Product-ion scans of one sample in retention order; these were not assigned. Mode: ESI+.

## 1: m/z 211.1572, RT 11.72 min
peak_mz:
209.1636; 194.1160; 193.0810; 183.1484; 169.0749; 155.1541; 154.0871; 154.0746; 138.1273; 114.0917; 98.0607; 91.0579; 86.0991; 70.0652
intensity:
205; 192; 184; 665; 284; 364; 167; 497; 347; 635; 418; 180; 999; 874

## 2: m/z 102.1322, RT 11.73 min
peak_mz:
75.1046; 74.0966; 72.0804; 60.0446; 59.0605; 58.0652; 46.0650
intensity:
67; 366; 162; 62; 418; 999; 159

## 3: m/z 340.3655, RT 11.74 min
peak_mz:
338.3466; 321.3133; 303.3197; 198.1818; 128.1051; 114.0896; 111.1153; 109.1013; 97.1007; 95.0845; 91.0567; 83.0857; 57.0698; 55.0537
intensity:
999; 624; 285; 330; 253; 311; 330; 259; 711; 461; 311; 442; 512; 291

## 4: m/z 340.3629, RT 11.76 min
peak_mz:
340.3588; 338.3431; 322.3164; 321.3087; 184.1680; 114.0916; 111.1179; 111.0792; 100.0752; 88.0751; 86.0599; 83.0861; 69.0685; 57.0695
intensity:
999; 260; 63; 105; 67; 95; 118; 64; 81; 81; 83; 213; 68; 116

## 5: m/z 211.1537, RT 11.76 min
peak_mz:
185.0659; 183.1497; 169.0778; 154.0717; 151.0990; 138.1274; 121.1011; 114.0914; 112.0351; 98.0602; 98.0500; 91.0597; 86.0967; 70.0653
intensity:
228; 539; 208; 197; 205; 279; 193; 244; 260; 688; 401; 295; 853; 999

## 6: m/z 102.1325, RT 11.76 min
peak_mz:
75.0997; 74.0967; 72.0804; 61.0473; 60.0457; 60.0353; 59.0595; 58.0647; 58.0292; 46.0652
intensity:
46; 547; 130; 57; 100; 45; 589; 999; 57; 277

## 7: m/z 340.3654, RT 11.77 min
peak_mz:
338.3400; 303.3076; 128.1061; 125.1001; 123.1166; 111.1165; 109.1000; 102.0917; 97.1009; 93.0688; 88.0758; 83.0853; 81.0701; 57.0690
intensity:
999; 461; 427; 331; 394; 620; 341; 427; 860; 351; 495; 874; 394; 764

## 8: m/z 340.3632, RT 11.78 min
peak_mz:
338.3411; 321.3165; 114.0904; 111.1184; 102.0908; 100.0753; 97.1000; 97.0645; 95.0858; 93.0727; 88.0756; 83.0851; 81.0697; 57.0700
intensity:
999; 498; 427; 431; 780; 537; 647; 317; 447; 361; 588; 423; 419; 835

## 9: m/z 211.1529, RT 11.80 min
peak_mz:
183.1598; 183.1505; 169.0755; 155.1515; 140.0486; 138.1302; 114.0925; 98.0600; 98.0505; 98.0479; 89.0610; 86.0968; 71.0676; 70.0641
intensity:
330; 289; 300; 182; 239; 289; 433; 756; 201; 224; 171; 729; 228; 999

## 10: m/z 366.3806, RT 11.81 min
peak_mz:
366.3764; 364.2732; 349.3481; 331.3363; 282.2849; 265.1048; 163.1444; 114.0912; 111.1172; 97.1003; 95.0849; 83.0849; 81.0685; 69.0693
intensity:
999; 305; 767; 360; 426; 360; 286; 439; 505; 566; 597; 366; 347; 311

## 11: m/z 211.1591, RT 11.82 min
peak_mz:
195.0973; 183.1494; 154.0723; 139.0832; 138.1277; 115.0537; 114.0922; 111.0967; 110.0662; 99.0633; 98.0600; 91.0538; 86.0961; 70.0644
intensity:
182; 468; 360; 314; 256; 186; 596; 259; 178; 217; 983; 248; 999; 592

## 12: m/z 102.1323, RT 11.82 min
peak_mz:
100.1144; 100.0806; 74.0962; 72.0801; 60.0443; 59.0684; 59.0601; 58.0652; 47.0623; 46.0651
intensity:
76; 54; 452; 117; 161; 148; 355; 999; 61; 285

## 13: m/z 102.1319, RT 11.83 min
peak_mz:
74.0958; 72.0801; 60.0563; 59.0599; 58.0651; 55.9013; 46.0648
intensity:
356; 161; 79; 509; 999; 50; 136

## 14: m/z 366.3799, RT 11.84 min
peak_mz:
349.3494; 286.3584; 284.2958; 261.2652; 184.1782; 149.1355; 139.1125; 135.1225; 128.1106; 121.1002; 111.1146; 100.0775; 83.0858; 81.0696
intensity:
329; 398; 348; 297; 398; 354; 303; 411; 683; 297; 310; 519; 999; 367

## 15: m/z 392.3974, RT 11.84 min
peak_mz:
392.4026; 386.0042; 333.1992; 329.0749; 284.1136; 269.2728; 268.2608; 256.1269; 219.1326; 198.1833; 156.1374; 130.1655; 130.1506; 117.8816
intensity:
999; 102; 124; 127; 113; 124; 98; 232; 120; 113; 160; 567; 109; 120

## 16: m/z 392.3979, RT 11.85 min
peak_mz:
392.3965; 389.3022; 317.1504; 225.0957; 198.1878; 195.1219; 177.1175; 156.1321; 152.1104; 130.1583; 128.1489; 126.0814; 121.1046; 57.0696
intensity:
999; 103; 109; 125; 140; 91; 140; 162; 109; 347; 115; 140; 178; 250

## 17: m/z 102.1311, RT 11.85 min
peak_mz:
102.1278; 100.0750; 74.0969; 72.0810; 59.0598; 58.0648; 46.0651
intensity:
999; 32; 249; 57; 145; 673; 81

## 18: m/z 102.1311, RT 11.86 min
peak_mz:
102.1273; 98.0083; 74.0961; 72.0811; 60.0429; 59.0600; 58.0647; 58.0319; 46.0649
intensity:
999; 20; 259; 65; 29; 240; 448; 21; 97

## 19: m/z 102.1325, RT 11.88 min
peak_mz:
75.0986; 74.0965; 72.0811; 60.0438; 59.0684; 59.0602; 58.0649; 46.0654
intensity:
80; 376; 122; 78; 83; 634; 999; 161

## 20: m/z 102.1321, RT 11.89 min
peak_mz:
74.0965; 72.0806; 60.0436; 59.0600; 58.0650; 46.0648; 46.0400
intensity:
336; 144; 153; 469; 999; 63; 42

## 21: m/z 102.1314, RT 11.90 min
peak_mz:
102.1279; 74.0964; 72.0814; 60.0463; 59.0603; 58.0649; 46.0648
intensity:
999; 250; 65; 21; 270; 506; 64

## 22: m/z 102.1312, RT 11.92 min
peak_mz:
102.1276; 75.1001; 74.0962; 72.0806; 60.0438; 59.0603; 58.0649; 46.0643
intensity:
999; 41; 201; 109; 48; 205; 804; 49

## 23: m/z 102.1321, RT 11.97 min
peak_mz:
74.0965; 72.0801; 60.0451; 59.0601; 58.0652; 46.0649
intensity:
442; 75; 55; 293; 999; 176

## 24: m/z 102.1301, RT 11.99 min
peak_mz:
102.1279; 74.0967; 72.0801; 60.0637; 60.0456; 59.0604; 58.0652; 46.0654
intensity:
999; 278; 39; 38; 47; 187; 677; 64

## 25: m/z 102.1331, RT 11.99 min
peak_mz:
74.0965; 72.0799; 60.0432; 59.0606; 58.0647; 46.0652
intensity:
296; 165; 71; 375; 999; 226

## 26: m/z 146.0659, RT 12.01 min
peak_mz:
146.0681; 130.0681; 121.9658; 119.0699; 118.0645; 117.0572; 115.0833; 92.0579; 91.0544; 89.0374; 86.0601
intensity:
54; 42; 49; 83; 999; 325; 45; 101; 744; 54; 46

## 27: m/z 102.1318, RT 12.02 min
peak_mz:
102.1279; 74.0961; 72.0807; 60.0442; 59.0596; 58.0648; 46.0663
intensity:
999; 292; 76; 58; 207; 449; 43

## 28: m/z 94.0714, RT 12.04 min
peak_mz:
92.0490; 78.0337; 77.9216; 77.0389; 67.0762; 67.0536; 65.0407; 64.0167; 54.0428; 53.0378; 51.0247; 50.9107
intensity:
112; 422; 77; 129; 95; 405; 164; 129; 155; 999; 405; 77

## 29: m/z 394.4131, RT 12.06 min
peak_mz:
394.4109; 293.0997; 280.1609; 239.1596; 231.1348; 212.1984; 203.9779; 198.1879; 195.1222; 183.1755; 179.1142; 130.1584; 121.1145; 87.0498
intensity:
999; 71; 78; 128; 94; 64; 123; 73; 76; 111; 71; 257; 97; 191

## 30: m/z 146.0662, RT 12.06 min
peak_mz:
123.9634; 121.9686; 119.0695; 118.0647; 117.0653; 117.0563; 103.0522; 91.0535; 89.0377
intensity:
65; 59; 73; 999; 64; 300; 43; 607; 63

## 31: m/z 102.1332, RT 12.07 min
peak_mz:
74.0963; 72.0795; 60.0442; 59.0598; 58.0649; 46.0643
intensity:
572; 75; 72; 656; 999; 114

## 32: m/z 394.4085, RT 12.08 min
peak_mz:
394.4119; 392.4297; 377.1838; 367.1817; 293.1699; 269.1824; 266.1641; 212.2040; 198.1968; 195.1200; 133.0850; 130.1600; 108.0945; 100.0767
intensity:
999; 57; 75; 106; 68; 114; 57; 187; 139; 103; 73; 354; 84; 62

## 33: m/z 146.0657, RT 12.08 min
peak_mz:
121.9661; 118.0651; 117.0573; 99.0893; 92.0557; 91.0541; 65.0399
intensity:
92; 999; 286; 40; 66; 568; 48

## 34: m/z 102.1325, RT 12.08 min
peak_mz:
74.0968; 72.0819; 60.0450; 59.0603; 58.0651; 46.0655
intensity:
503; 178; 69; 373; 999; 125

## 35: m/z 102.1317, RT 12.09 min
peak_mz:
74.0972; 72.0802; 60.0441; 59.0600; 58.0651; 46.0650
intensity:
347; 79; 62; 447; 999; 221

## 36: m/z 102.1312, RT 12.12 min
peak_mz:
102.1278; 74.0969; 72.0810; 60.0442; 59.0599; 59.0538; 58.0648; 46.0645
intensity:
999; 177; 42; 36; 179; 28; 491; 45

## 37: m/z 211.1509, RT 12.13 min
peak_mz:
209.1284; 194.1160; 183.1559; 169.0822; 166.1279; 155.1611; 154.0738; 152.0660; 138.1264; 114.0917; 105.0684; 98.0590; 86.0958; 70.0653
intensity:
176; 224; 490; 219; 166; 171; 405; 195; 214; 594; 238; 832; 999; 733

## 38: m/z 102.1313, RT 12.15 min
peak_mz:
102.1278; 74.0962; 72.0807; 60.0446; 59.0602; 58.0654; 46.0649
intensity:
999; 245; 59; 39; 230; 711; 154

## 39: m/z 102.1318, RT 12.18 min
peak_mz:
102.1280; 74.0970; 72.0805; 60.0443; 59.0602; 58.0651; 46.0642
intensity:
999; 302; 78; 43; 310; 527; 78

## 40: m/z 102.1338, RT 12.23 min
peak_mz:
74.0962; 72.0805; 60.0437; 59.0599; 58.0648; 46.0648
intensity:
474; 157; 114; 557; 999; 155

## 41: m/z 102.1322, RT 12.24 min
peak_mz:
74.0961; 72.0802; 59.0600; 58.0648; 46.0657
intensity:
263; 115; 302; 999; 143

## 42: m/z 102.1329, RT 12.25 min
peak_mz:
74.0962; 72.0810; 60.0435; 59.0602; 58.0650; 46.0652
intensity:
394; 155; 40; 450; 999; 176

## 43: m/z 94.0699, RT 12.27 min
peak_mz:
92.0480; 80.0478; 79.0436; 78.0324; 77.0379; 65.0387; 53.0382; 52.9474; 50.0142
intensity:
480; 173; 711; 403; 500; 269; 749; 500; 999

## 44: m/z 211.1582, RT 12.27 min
peak_mz:
209.1739; 209.1633; 193.0749; 183.1501; 155.1625; 154.0716; 138.1407; 114.0926; 98.0602; 86.0953; 72.0441; 70.0648; 70.0571; 58.9962
intensity:
215; 279; 247; 999; 274; 510; 322; 312; 709; 672; 226; 913; 236; 242

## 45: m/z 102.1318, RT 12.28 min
peak_mz:
74.0964; 72.0807; 60.0442; 59.0605; 58.0651; 46.0654
intensity:
595; 212; 48; 436; 999; 229

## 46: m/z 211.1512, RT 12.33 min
peak_mz:
183.1557; 183.1469; 169.0761; 168.0667; 165.1043; 138.1275; 127.0877; 114.0915; 98.0613; 98.0455; 95.0850; 91.0540; 86.0959; 70.0657
intensity:
355; 351; 281; 247; 234; 333; 212; 545; 878; 329; 199; 307; 355; 999

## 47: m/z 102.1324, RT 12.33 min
peak_mz:
75.0999; 74.0962; 72.0811; 60.0445; 59.0604; 58.0650; 46.0704; 46.0643
intensity:
45; 311; 84; 63; 300; 999; 44; 106

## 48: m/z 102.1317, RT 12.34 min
peak_mz:
102.1279; 74.0964; 72.0806; 59.0604; 58.0650; 46.0651
intensity:
999; 218; 78; 284; 662; 72

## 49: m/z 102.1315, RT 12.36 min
peak_mz:
102.1278; 74.0962; 72.0805; 60.0445; 59.0600; 58.0649; 46.0652
intensity:
999; 218; 51; 34; 290; 591; 77

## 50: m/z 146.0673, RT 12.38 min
peak_mz:
130.0678; 123.9640; 121.9668; 119.0662; 118.0651; 117.0576; 116.0023; 92.0563; 91.0541; 90.9779; 90.0462; 89.0376; 86.0575
intensity:
52; 97; 236; 89; 999; 209; 42; 60; 646; 41; 94; 45; 54

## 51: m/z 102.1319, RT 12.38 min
peak_mz:
102.1279; 75.0991; 74.0962; 72.0815; 60.0444; 59.0608; 58.0648; 46.0653
intensity:
999; 27; 206; 83; 31; 286; 479; 75

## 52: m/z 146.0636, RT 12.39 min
peak_mz:
146.0609; 123.9643; 121.9657; 119.0685; 118.0653; 117.0581; 98.9502; 92.0608; 91.0544; 90.0461; 89.0392; 86.0588; 64.9268; 62.9294
intensity:
83; 103; 250; 106; 999; 285; 60; 54; 589; 43; 67; 54; 47; 89

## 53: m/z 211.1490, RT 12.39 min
peak_mz:
194.1139; 193.0854; 166.1232; 154.0755; 138.1280; 133.0881; 114.0955; 114.0898; 110.0651; 106.0779; 98.0616; 95.0513; 86.0966; 70.0653
intensity:
209; 242; 226; 314; 197; 157; 238; 181; 286; 217; 423; 306; 600; 999

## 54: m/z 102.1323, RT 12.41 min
peak_mz:
74.0967; 72.0808; 59.0604; 58.0650; 46.0648
intensity:
385; 147; 373; 999; 200

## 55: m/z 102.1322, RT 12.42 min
peak_mz:
74.0966; 72.0802; 60.0447; 59.0601; 58.0649; 46.0644
intensity:
431; 155; 51; 405; 999; 95

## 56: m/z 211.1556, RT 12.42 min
peak_mz:
209.1744; 194.1296; 193.0743; 183.1469; 181.0799; 169.0750; 155.1528; 154.0762; 154.0683; 114.0941; 98.0599; 86.0950; 70.0703; 70.0642
intensity:
259; 235; 252; 284; 165; 256; 172; 326; 238; 364; 557; 315; 266; 999

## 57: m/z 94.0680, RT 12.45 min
peak_mz:
94.0654; 92.0486; 79.0428; 78.0332; 70.0745; 56.0485; 55.0548; 54.0438; 53.0382; 51.0224
intensity:
999; 38; 61; 43; 12; 16; 21; 53; 170; 62

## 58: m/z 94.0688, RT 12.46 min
peak_mz:
94.0651; 78.0335; 67.0523; 67.0435; 53.9131; 53.0389; 52.0321; 51.0219
intensity:
999; 45; 38; 11; 15; 146; 63; 24

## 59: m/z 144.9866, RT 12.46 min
peak_mz:
123.9653; 122.9685; 121.9681; 119.0673; 118.0652; 117.0569; 116.0613; 91.0533; 90.0468; 89.0380; 86.0580; 65.0368; 64.9267; 62.9287
intensity:
186; 55; 247; 84; 999; 350; 65; 595; 59; 69; 61; 67; 81; 112

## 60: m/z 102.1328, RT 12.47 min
peak_mz:
74.0963; 72.0815; 59.0600; 58.0649; 46.0645
intensity:
442; 130; 529; 999; 167

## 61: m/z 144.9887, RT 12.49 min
peak_mz:
123.9645; 121.9669; 119.0710; 118.0653; 117.0572; 98.9489; 92.0554; 91.0538; 90.0461; 89.0366; 70.0682; 65.0405; 64.9272; 62.9285
intensity:
136; 501; 66; 999; 431; 74; 42; 665; 62; 62; 42; 111; 54; 127

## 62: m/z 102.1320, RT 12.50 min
peak_mz:
74.0965; 72.0807; 60.0443; 59.0603; 58.0648; 46.0652
intensity:
412; 109; 54; 445; 999; 216

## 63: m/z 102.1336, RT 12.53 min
peak_mz:
74.0961; 72.0804; 59.0603; 58.0651; 46.0646
intensity:
464; 79; 415; 999; 160

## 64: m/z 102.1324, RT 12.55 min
peak_mz:
74.0961; 72.0801; 59.0600; 58.0650; 46.0650
intensity:
499; 139; 446; 999; 291

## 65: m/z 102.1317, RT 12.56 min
peak_mz:
102.1278; 74.0965; 72.0807; 59.0605; 58.0649; 46.0648
intensity:
999; 236; 80; 242; 717; 82

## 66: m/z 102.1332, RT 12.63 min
peak_mz:
75.0988; 74.0963; 72.0810; 59.0603; 58.0648; 46.0648
intensity:
41; 334; 120; 320; 999; 109

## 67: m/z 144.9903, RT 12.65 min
peak_mz:
131.9625; 123.9638; 123.9524; 121.9657; 119.0691; 118.0652; 117.0575; 98.9486; 96.0469; 91.0544; 64.9275; 62.9285
intensity:
54; 307; 43; 680; 122; 999; 137; 117; 40; 516; 119; 126

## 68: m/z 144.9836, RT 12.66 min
peak_mz:
144.9862; 123.9665; 122.9691; 121.9660; 119.0720; 118.0652; 117.0560; 100.9497; 98.9502; 91.0534; 90.0468; 89.0387; 64.9280; 62.9293
intensity:
86; 309; 75; 920; 104; 999; 502; 58; 102; 601; 84; 80; 81; 194

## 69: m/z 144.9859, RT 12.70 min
peak_mz:
144.9846; 131.9713; 131.9607; 123.9644; 121.9657; 118.0654; 117.0579; 103.9574; 100.9469; 98.9493; 92.0569; 91.0536; 90.0487; 62.9286
intensity:
99; 66; 123; 184; 899; 999; 215; 128; 124; 104; 65; 520; 80; 498

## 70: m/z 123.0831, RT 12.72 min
peak_mz:
123.0798; 109.0513; 108.0579; 107.0739; 107.0637; 107.0494; 107.0372; 106.9903; 105.0688; 105.0439; 103.0538; 91.0540; 81.0569; 54.0325
intensity:
999; 52; 58; 35; 46; 156; 40; 38; 138; 50; 63; 48; 33; 75

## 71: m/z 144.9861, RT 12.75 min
peak_mz:
123.9637; 121.9669; 121.9366; 119.0625; 118.0654; 117.0568; 103.9559; 100.9492; 98.9490; 91.0537; 89.0415; 80.9389; 64.9269; 62.9281
intensity:
263; 999; 46; 58; 796; 214; 105; 52; 107; 563; 51; 50; 84; 304

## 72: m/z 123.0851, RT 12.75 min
peak_mz:
121.0372; 106.0747; 105.0699; 103.0510; 100.9482; 96.0441; 95.0877; 91.0543; 81.0694; 80.0500; 80.0407; 66.0482; 62.9281; 55.8900
intensity:
434; 603; 546; 565; 622; 603; 396; 679; 528; 698; 584; 754; 999; 396

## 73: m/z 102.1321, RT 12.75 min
peak_mz:
74.0965; 72.0813; 59.0603; 58.0648; 46.0654
intensity:
413; 228; 696; 999; 155

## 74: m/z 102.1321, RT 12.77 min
peak_mz:
74.0963; 72.0807; 59.0680; 59.0603; 58.0648; 46.0652
intensity:
408; 133; 53; 414; 999; 197

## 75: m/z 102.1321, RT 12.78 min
peak_mz:
74.0965; 72.0806; 59.0605; 58.0648; 46.0648
intensity:
546; 243; 540; 999; 304

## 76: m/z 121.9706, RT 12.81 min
peak_mz:
106.0667; 105.0696; 103.0569; 98.9491; 96.0455; 95.0856; 95.0488; 93.0722; 91.0543; 80.0489; 79.0422; 77.0380; 55.0562; 53.0363
intensity:
205; 525; 563; 205; 730; 577; 448; 269; 205; 346; 243; 205; 999; 487

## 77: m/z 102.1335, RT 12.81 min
peak_mz:
74.0968; 72.0803; 59.0604; 58.0649; 46.0650; 45.0529
intensity:
433; 73; 447; 999; 113; 42

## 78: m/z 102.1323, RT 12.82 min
peak_mz:
74.0962; 72.0811; 59.0605; 58.0649; 46.0650
intensity:
391; 125; 465; 999; 170

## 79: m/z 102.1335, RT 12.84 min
peak_mz:
74.0964; 72.0806; 60.0454; 59.0604; 58.0650; 46.0647
intensity:
412; 89; 46; 387; 999; 195

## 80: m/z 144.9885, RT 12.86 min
peak_mz:
123.9636; 122.9716; 121.9660; 118.0657; 117.0580; 117.0330; 103.9613; 98.9496; 91.0540; 89.0406; 64.9274; 62.9289
intensity:
412; 72; 999; 449; 88; 43; 59; 125; 331; 62; 163; 292

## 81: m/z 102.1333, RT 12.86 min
peak_mz:
74.0963; 72.0805; 59.0604; 58.0650; 46.0652
intensity:
451; 168; 607; 999; 178

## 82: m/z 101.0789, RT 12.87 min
peak_mz:
74.0964; 72.0798; 59.0603; 58.0648; 46.0652
intensity:
560; 149; 950; 999; 203

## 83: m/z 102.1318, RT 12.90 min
peak_mz:
74.0962; 72.0813; 59.0604; 58.0649; 46.0648
intensity:
448; 134; 489; 999; 154

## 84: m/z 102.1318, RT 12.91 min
peak_mz:
102.1280; 74.0965; 72.0812; 59.0600; 58.0654; 46.0647
intensity:
999; 270; 65; 320; 578; 120

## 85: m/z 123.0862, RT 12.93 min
peak_mz:
121.0648; 110.0586; 105.0687; 97.0466; 95.1050; 95.0847; 95.0497; 94.0634; 83.0603; 81.0680; 80.0487; 78.0337; 77.0384; 67.0486
intensity:
491; 418; 999; 763; 327; 345; 436; 672; 363; 291; 654; 363; 291; 363

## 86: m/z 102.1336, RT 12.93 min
peak_mz:
74.0964; 72.0809; 59.0688; 59.0600; 58.0651; 46.0644
intensity:
371; 82; 73; 517; 999; 87

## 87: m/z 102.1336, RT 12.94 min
peak_mz:
75.0986; 74.0962; 72.0805; 59.0603; 58.0649; 46.0650
intensity:
41; 362; 147; 375; 999; 166

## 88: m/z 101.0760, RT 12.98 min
peak_mz:
74.0960; 72.0809; 60.0446; 59.0603; 58.0649; 46.0654
intensity:
260; 121; 44; 513; 999; 209

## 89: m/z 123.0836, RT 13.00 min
peak_mz:
107.0482; 106.0547; 105.0693; 103.0555; 95.0821; 93.0665; 90.9483; 81.0690; 80.0618; 80.0526; 79.0510; 55.0525; 55.0141; 46.9948
intensity:
666; 307; 358; 538; 435; 589; 282; 410; 358; 743; 999; 794; 947; 307

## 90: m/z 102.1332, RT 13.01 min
peak_mz:
74.0962; 72.0811; 59.0603; 58.0652; 46.0649
intensity:
413; 133; 602; 999; 200

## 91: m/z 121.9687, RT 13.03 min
peak_mz:
121.9706; 119.0946; 109.0599; 108.0563; 107.0486; 105.0708; 103.0502; 95.0850; 95.0468; 93.0686; 67.0548; 62.9289; 55.0548; 53.0388
intensity:
419; 322; 516; 435; 967; 354; 500; 500; 725; 419; 419; 338; 999; 838

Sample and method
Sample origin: Salinispora arenicola
Mass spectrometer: QToF Bruker Impact 2
Preparation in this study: Solid A1 agar culture 14 days at 28 C, biomass extracted 2 h with ethyl acetate, evaporated; analysed by LC-HRMS/MS on a Bruker Impact II QToF.
Extract: ethyl acetate
Strain: SH-78
Time: 14 days
Medium: A1 solid agar medium
Material: culture extract
Setting: solid culture
Study: Salinispora Arenicola Culture Solide 14 jours Acetate
